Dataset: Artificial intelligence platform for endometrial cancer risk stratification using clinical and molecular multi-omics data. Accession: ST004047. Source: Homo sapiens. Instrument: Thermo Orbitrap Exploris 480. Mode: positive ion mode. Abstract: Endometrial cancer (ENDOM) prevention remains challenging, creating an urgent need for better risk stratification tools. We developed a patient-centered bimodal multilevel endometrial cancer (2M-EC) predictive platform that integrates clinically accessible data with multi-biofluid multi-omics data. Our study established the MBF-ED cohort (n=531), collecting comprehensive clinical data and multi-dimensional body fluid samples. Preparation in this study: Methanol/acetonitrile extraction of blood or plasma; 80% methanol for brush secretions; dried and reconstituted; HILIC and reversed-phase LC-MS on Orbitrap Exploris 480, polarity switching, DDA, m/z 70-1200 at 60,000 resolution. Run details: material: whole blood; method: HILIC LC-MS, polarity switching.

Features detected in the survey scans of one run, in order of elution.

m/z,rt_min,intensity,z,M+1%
91.170,1.80,6.7e5,-,-
86.729,1.81,2.3e6,-,-
89.843,1.81,2.2e6,-,-
122.071,1.81,2.1e6,-,-
803.539,1.81,1.5e6,-,-
99.055,1.81,1.4e6,-,-
782.447,1.81,1.1e6,-,-
635.463,1.81,7.6e5,-,-
502.397,1.81,7.2e5,-,-
762.455,1.81,5.5e5,-,-
223.169,1.81,5.3e5,-,-
493.388,1.81,5.1e5,-,-
818.509,1.82,2.2e6,1,53
125.071,1.82,2.1e6,-,-
754.575,1.82,6.6e5,-,-
130.159,1.82,5.1e5,-,-
745.479,1.83,1.1e6,-,-
562.491,1.83,7.9e5,-,-
137.071,1.83,5.6e5,-,-
122.081,1.83,5.2e5,-,-
743.578,1.84,3.9e6,-,-
802.535,1.84,3.8e6,-,-
86.840,1.84,1.3e6,-,-
429.336,1.84,8.0e5,-,-
778.537,1.86,4.6e6,1,51
475.378,1.86,8.3e5,-,-
454.389,1.86,5.8e5,-,-
436.350,1.86,5.6e5,-,-
768.552,1.87,3.6e6,1,48
491.372,1.87,1.3e6,-,-
181.159,1.87,5.9e5,-,-
770.602,1.88,5.6e6,1,44
764.521,1.89,1.9e6,-,-
798.597,1.89,1.1e6,-,-
431.352,1.89,7.2e5,-,-
766.535,1.89,7.2e5,-,-
95.060,1.89,6.4e5,-,-
569.315,1.89,6.0e5,-,-
389.341,1.89,5.8e5,-,-
434.371,1.89,5.5e5,-,-
154.123,1.89,5.2e5,-,-
464.283,1.89,5.2e5,-,-
740.559,1.90,1.1e6,-,-
574.454,1.90,5.6e5,-,-
473.362,1.90,5.2e5,-,-
87.401,1.91,4.0e6,-,-
615.460,1.91,1.4e6,-,-
489.356,1.91,8.4e5,-,-
529.425,1.91,7.7e5,-,-
531.440,1.91,7.5e5,-,-
640.551,1.91,6.5e5,-,-
728.002,1.91,5.4e5,-,-
579.497,1.92,2.2e6,1,34
433.367,1.92,1.2e6,-,-
234.207,1.92,1.1e6,-,-
765.525,1.92,8.0e5,-,-
421.331,1.92,5.9e5,-,-
495.404,1.92,5.4e5,-,-
403.321,1.92,5.1e5,-,-
755.541,1.93,2.9e6,-,-
469.388,1.93,2.2e6,-,-
125.071,1.93,2.0e6,-,-
623.503,1.93,7.2e5,-,-
487.340,1.93,5.5e5,-,-
87.288,1.94,4.0e6,-,-
547.333,1.94,1.7e6,-,-
467.373,1.94,8.3e5,-,-
465.357,1.94,7.6e5,-,-
137.046,1.94,7.0e5,-,-
596.496,1.94,6.9e5,-,-
81.070,1.94,6.8e5,-,-
555.441,1.94,6.6e5,-,-
747.492,1.94,6.5e5,-,-
448.347,1.94,6.4e5,-,-
631.432,1.94,6.4e5,-,-
91.054,1.94,6.1e5,-,-
260.259,1.94,5.8e5,-,-
571.436,1.94,5.7e5,-,-
824.555,1.95,5.0e6,1,48
87.401,1.95,4.5e6,-,-
823.544,1.95,4.4e6,-,-
87.512,1.95,2.4e6,-,-
620.494,1.95,9.4e5,-,-
591.461,1.95,9.0e5,-,-
549.451,1.95,8.9e5,-,-
504.413,1.95,7.8e5,-,-
428.374,1.95,7.3e5,-,-
589.445,1.95,7.1e5,-,-
207.174,1.95,5.4e5,-,-
299.258,1.97,8.7e5,-,-
799.602,1.97,5.2e5,-,-
81.045,1.98,2.4e6,-,-
167.093,1.98,1.5e6,-,-
242.284,1.98,1.2e6,-,-
818.605,1.98,5.6e5,-,-
518.391,1.98,5.3e5,-,-
547.435,1.98,5.2e5,-,-
754.538,1.99,5.5e6,-,-
789.612,1.99,3.8e6,-,-
266.173,1.99,2.1e6,-,-
195.076,1.99,1.0e6,-,-
415.357,1.99,9.4e5,-,-
245.227,1.99,8.7e5,-,-
191.081,1.99,6.5e5,-,-
148.039,1.99,6.1e5,-,-
114.091,1.99,5.9e5,-,-
84.044,1.99,5.9e5,-,-
74.060,1.99,5.7e5,-,-
548.336,1.99,5.6e5,-,-
332.331,2.00,1.0e6,-,-
740.521,2.00,5.7e5,-,-
445.331,2.00,5.6e5,-,-
517.388,2.01,8.8e5,-,-
181.159,2.01,8.7e5,-,-
752.521,2.01,7.6e5,-,-
208.118,2.01,6.7e5,-,-
786.504,2.01,6.7e5,-,-
87.623,2.01,6.0e5,-,-
239.149,2.01,5.2e5,-,-
180.175,2.02,3.3e6,-,-
198.185,2.02,3.0e6,1,20
773.588,2.03,4.0e6,-,-
770.568,2.03,2.9e6,1,55
244.191,2.03,2.8e6,-,-
97.040,2.03,1.8e6,-,-
163.148,2.03,1.1e6,-,-
790.617,2.03,9.8e5,-,-
122.081,2.03,6.9e5,-,-
561.413,2.03,5.6e5,-,-
635.385,2.04,6.0e5,-,-
581.240,2.04,5.4e5,-,-
749.512,2.05,1.1e6,-,-
181.097,2.05,9.9e5,-,-
154.123,2.05,6.6e5,-,-
774.596,2.06,1.5e6,-,-
673.340,2.06,5.5e5,-,-
744.590,2.07,5.2e6,1,54
783.622,2.07,7.3e5,-,-
125.000,2.09,5.8e5,-,-
84.621,2.10,1.5e6,-,-
613.340,2.10,7.4e5,-,-
304.300,2.11,3.1e6,1,27
128.082,2.11,6.0e5,-,-
110.071,2.12,1.9e6,-,-
185.077,2.13,1.6e6,-,-
88.503,2.13,9.0e5,-,-
798.533,2.14,5.3e6,1,33
130.065,2.14,2.5e6,-,-
86.729,2.14,1.9e6,-,-
189.644,2.14,1.2e6,-,-
214.253,2.14,1.1e6,-,-
591.358,2.15,1.3e6,-,-
284.331,2.15,1.0e6,-,-
132.987,2.15,6.8e5,-,-
164.935,2.15,6.2e5,-,-
84.509,2.16,2.5e6,-,-
84.062,2.16,2.2e6,-,-
496.340,2.16,8.2e5,-,-
760.502,2.16,5.9e5,-,-
189.895,2.16,5.8e5,-,-
72.044,2.17,7.0e5,-,-
794.510,2.19,1.4e6,1,63
737.451,2.19,1.4e6,-,-
88.503,2.19,1.1e6,-,-
88.615,2.19,5.7e5,-,-
742.537,2.19,5.3e5,-,-
721.478,2.20,1.8e6,1,58
747.572,2.20,9.7e5,-,-
757.512,2.20,6.4e5,-,-
186.222,2.21,6.5e5,-,-
730.574,2.21,5.7e5,-,-
766.534,2.23,8.0e5,-,-
114.066,2.25,7.3e5,-,-
370.736,2.25,7.1e5,-,-
547.219,2.27,1.4e6,1,31
464.283,2.27,1.1e6,-,-
770.508,2.27,1.1e6,-,-
228.269,2.27,6.7e5,-,-
575.500,2.27,6.1e5,-,-
845.528,2.27,5.5e5,-,-
453.369,2.29,3.7e6,1,28
752.520,2.29,2.1e6,1,49
591.461,2.29,1.6e6,1,38
561.413,2.29,1.1e6,-,-
442.161,2.29,9.9e5,-,-
162.066,2.29,9.2e5,-,-
210.185,2.29,7.9e5,-,-
582.245,2.29,7.6e5,-,-
848.558,2.29,6.7e5,-,-
247.094,2.29,5.8e5,-,-
411.326,2.29,5.6e5,-,-
597.234,2.29,5.3e5,-,-
615.460,2.30,1.6e6,1,35
491.372,2.30,1.5e6,-,-
112.896,2.30,1.4e6,-,-
768.495,2.30,1.2e6,1,38
631.433,2.30,7.6e5,-,-
275.049,2.30,7.2e5,-,-
81.395,2.30,7.2e5,-,-
846.539,2.30,6.4e5,-,-
515.372,2.30,6.2e5,-,-
617.475,2.31,3.2e6,1,49
633.448,2.31,1.7e6,1,38
838.509,2.31,1.2e6,1,40
517.389,2.31,1.1e6,-,-
489.356,2.31,9.7e5,1,41
635.384,2.31,9.0e5,-,-
520.408,2.31,8.7e5,-,-
81.171,2.31,8.5e5,-,-
586.503,2.31,8.1e5,-,-
533.383,2.31,7.3e5,-,-
612.519,2.31,7.1e5,-,-
551.467,2.31,6.0e5,-,-
487.340,2.31,6.0e5,-,-
582.473,2.31,5.8e5,-,-
147.055,2.31,5.7e5,-,-
466.360,2.31,5.1e5,-,-
559.472,2.32,6.0e6,1,39
575.467,2.32,5.7e6,1,39
557.456,2.32,4.5e6,1,43
469.388,2.32,4.2e6,1,36
415.357,2.32,3.4e6,1,24
433.368,2.32,3.3e6,-,-
640.551,2.32,2.6e6,1,44
579.498,2.32,2.5e6,-,-
619.491,2.32,2.3e6,1,35
435.346,2.32,2.2e6,1,29
505.425,2.32,2.2e6,-,-
405.373,2.32,2.2e6,1,34
391.357,2.32,2.1e6,1,28
403.357,2.32,2.1e6,1,30
595.493,2.32,1.6e6,-,-
573.451,2.32,1.6e6,1,46
638.535,2.32,1.5e6,1,46
642.566,2.32,1.5e6,1,31
477.394,2.32,1.2e6,-,-
562.491,2.32,1.1e6,-,-
563.428,2.32,1.0e6,1,43
514.447,2.32,1.0e6,-,-
463.341,2.32,1.0e6,-,-
81.070,2.32,1.0e6,-,-
297.243,2.32,9.8e5,-,-
635.463,2.32,9.6e5,1,38
245.227,2.32,9.1e5,-,-
581.240,2.32,9.0e5,-,-
584.488,2.32,7.8e5,-,-
157.076,2.32,7.5e5,-,-
594.481,2.32,7.4e5,-,-
510.415,2.32,7.3e5,-,-
419.352,2.32,7.3e5,-,-
589.445,2.32,6.8e5,1,46
512.431,2.32,6.5e5,-,-
452.374,2.32,6.3e5,-,-
387.145,2.32,6.3e5,-,-
508.400,2.32,6.2e5,-,-
379.284,2.32,6.2e5,-,-
237.149,2.32,6.1e5,-,-
417.336,2.32,6.1e5,-,-
543.402,2.32,6.0e5,-,-
463.378,2.32,5.6e5,-,-
483.384,2.32,5.4e5,-,-
636.520,2.32,5.3e5,-,-
487.415,2.32,5.1e5,-,-
277.216,2.33,3.0e6,-,-
522.423,2.33,2.1e6,-,-
583.255,2.33,1.9e6,1,31
431.352,2.33,1.4e6,-,-
529.425,2.33,1.3e6,-,-
535.399,2.33,1.0e6,1,47
549.451,2.33,8.6e5,-,-
728.523,2.33,8.3e5,-,-
291.232,2.33,7.9e5,-,-
657.367,2.33,7.5e5,-,-
109.101,2.33,6.7e5,-,-
163.148,2.33,6.7e5,-,-
451.378,2.33,6.3e5,-,-
403.321,2.33,6.1e5,-,-
181.159,2.33,5.8e5,-,-
571.435,2.33,5.7e5,-,-
545.419,2.33,5.5e5,-,-
397.346,2.33,5.5e5,-,-
826.595,2.33,5.5e5,-,-
461.362,2.33,5.3e5,-,-
258.280,2.34,3.8e6,1,19
523.434,2.34,1.2e6,-,-
274.275,2.34,8.7e5,-,-
161.132,2.34,6.8e5,-,-
620.525,2.34,5.8e5,-,-
511.418,2.34,5.1e5,-,-
448.342,2.35,1.2e6,-,-
295.227,2.36,9.6e5,-,-
564.462,2.36,6.7e5,-,-
253.253,2.36,5.7e5,-,-
137.046,2.37,1.1e6,-,-
822.564,2.37,8.5e5,1,58
533.457,2.37,7.8e5,-,-
506.428,2.38,8.3e5,-,-
531.441,2.39,1.1e6,1,47
704.522,2.39,9.6e5,1,46
596.496,2.39,7.5e5,-,-
278.220,2.39,6.4e5,-,-
387.326,2.39,6.2e5,-,-
95.086,2.41,1.0e6,-,-
457.367,2.41,6.9e5,-,-
263.237,2.42,1.5e6,-,-
334.295,2.42,9.8e5,-,-
127.050,2.42,8.5e5,-,-
413.341,2.42,7.4e5,-,-
541.462,2.42,6.2e5,-,-
200.237,2.43,1.9e6,-,-
221.154,2.44,6.4e5,-,-
154.097,2.44,6.1e5,-,-
521.420,2.45,5.8e6,-,-
503.410,2.45,4.4e6,1,43
816.590,2.45,4.4e6,1,53
501.394,2.45,3.3e6,1,42
447.347,2.45,3.1e6,-,-
561.488,2.45,2.9e6,-,-
519.404,2.45,2.6e6,-,-
428.374,2.45,2.2e6,1,32
449.363,2.45,2.0e6,1,33
706.538,2.45,1.7e6,1,44
475.378,2.45,1.7e6,1,38
429.336,2.45,1.3e6,-,-
473.363,2.45,1.3e6,-,-
580.502,2.45,1.2e6,-,-
493.389,2.45,1.2e6,-,-
389.341,2.45,1.1e6,-,-
421.331,2.45,1.1e6,-,-
798.564,2.45,9.5e5,1,65
191.082,2.45,8.9e5,-,-
485.399,2.45,8.0e5,-,-
547.435,2.45,7.5e5,-,-
880.584,2.45,7.3e5,-,-
84.510,2.45,6.8e5,-,-
419.315,2.45,6.4e5,-,-
189.164,2.45,5.8e5,-,-
432.355,2.45,5.7e5,-,-
148.039,2.45,5.2e5,-,-
220.108,2.46,1.0e6,-,-
214.253,2.46,9.5e5,-,-
467.372,2.46,7.9e5,-,-
555.441,2.46,7.5e5,-,-
537.414,2.46,7.3e5,1,45
207.174,2.46,7.0e5,-,-
872.652,2.46,6.6e5,-,-
118.065,2.46,6.1e5,-,-
283.105,2.46,5.7e5,-,-
876.682,2.46,5.4e5,-,-
223.169,2.47,1.6e6,-,-
299.258,2.47,8.8e5,-,-
138.055,2.47,8.2e5,-,-
261.222,2.47,6.7e5,-,-
445.331,2.48,9.7e5,-,-
151.061,2.49,5.6e6,1,8
855.572,2.49,2.9e6,-,-
80.948,2.49,7.5e5,-,-
89.955,2.49,7.4e5,-,-
96.045,2.49,5.6e5,-,-
461.363,2.50,5.2e5,-,-
474.365,2.50,5.1e5,-,-
251.201,2.52,2.2e6,-,-
340.047,2.52,6.8e5,-,-
878.570,2.52,6.3e5,-,-
495.404,2.52,5.9e5,-,-
391.284,2.52,5.6e5,-,-
84.081,2.53,5.9e6,-,-
92.845,2.53,9.9e5,-,-
174.079,2.53,9.3e5,-,-
286.311,2.53,7.6e5,-,-
701.393,2.53,7.4e5,-,-
854.569,2.54,5.6e6,-,-
89.843,2.54,2.6e6,-,-
104.107,2.54,7.5e5,-,-
427.361,2.55,3.5e6,-,-
713.067,2.55,1.4e6,-,-
92.510,2.55,1.3e6,-,-
845.624,2.55,7.7e5,-,-
852.552,2.55,6.5e5,-,-
858.599,2.56,3.2e6,1,53
697.441,2.56,2.7e6,1,28
177.044,2.56,7.2e5,-,-
856.583,2.57,5.1e6,1,52
748.527,2.57,1.8e6,-,-
774.543,2.57,1.2e6,-,-
849.657,2.57,1.1e6,-,-
848.653,2.57,1.1e6,-,-
228.269,2.57,9.5e5,-,-
788.557,2.58,1.1e6,-,-
844.620,2.58,1.1e6,-,-
179.041,2.58,5.9e5,-,-
791.578,2.59,5.8e6,-,-
860.614,2.59,2.3e6,1,41
88.066,2.59,1.0e6,-,-
92.286,2.59,8.7e5,-,-
778.576,2.59,7.8e5,-,-
829.555,2.60,6.3e6,-,-
258.280,2.60,6.0e6,1,19
92.734,2.60,3.5e6,-,-
764.559,2.60,3.2e6,1,55
